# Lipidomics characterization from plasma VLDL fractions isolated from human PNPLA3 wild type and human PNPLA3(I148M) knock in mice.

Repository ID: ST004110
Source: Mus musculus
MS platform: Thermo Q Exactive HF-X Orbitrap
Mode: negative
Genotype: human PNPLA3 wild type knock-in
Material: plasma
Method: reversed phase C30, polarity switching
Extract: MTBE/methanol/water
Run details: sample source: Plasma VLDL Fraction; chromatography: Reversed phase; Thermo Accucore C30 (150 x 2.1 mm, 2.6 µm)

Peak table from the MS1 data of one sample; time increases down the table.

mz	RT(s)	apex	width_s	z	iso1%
209.9266	1342	1.1e5	7	-	-
202.9178	1342	1.0e5	27	-	-
402.9851	1343	2.9e5	10	-	-
327.0926	1343	2.9e5	7	-	-
362.9415	1343	2.5e5	8	-	-
227.0283	1343	2.3e5	9	-	-
241.0946	1343	2.3e5	10	-	-
386.1298	1343	2.0e5	9	-	-
470.9727	1343	2.0e5	13	-	-
208.0492	1343	1.9e5	12	-	-
439.8890	1343	1.8e5	12	-	-
240.9287	1343	1.6e5	9	-	-
262.0752	1343	1.5e5	18	-	-
266.9105	1343	1.5e5	4	-	-
298.1163	1343	1.4e5	14	-	-
361.1484	1343	1.2e5	21	-	-
636.6391	1343	1.1e5	13	-	-
215.8682	1343	1.1e5	10	-	-
356.1197	1343	1.0e5	8	-	-
398.1304	1343	1.0e5	4	-	-
471.1463	1343	9.2e4	10	-	-
314.0981	1343	7.9e4	8	-	-
332.9223	1344	2.3e5	8	-	-
253.0888	1344	2.3e5	10	-	-
404.9295	1344	1.9e5	8	-	-
293.1026	1344	1.5e5	15	-	-
355.1242	1344	1.3e5	15	-	-
227.1150	1344	1.2e5	14	-	-
371.1687	1344	1.2e5	36	-	-
406.8810	1344	1.0e5	8	-	-
622.6238	1344	8.7e4	5	-	-
525.4708	1344	8.6e4	8	-	-
280.0901	1345	3.5e5	14	-	-
212.9877	1345	3.4e5	11	-	-
334.9978	1345	3.1e5	10	-	-
308.9165	1345	2.2e5	11	-	-
265.9509	1345	1.8e5	10	-	-
277.0714	1345	1.3e5	15	-	-
538.9604	1345	1.2e5	14	-	-
414.9850	1345	1.1e5	7	-	-
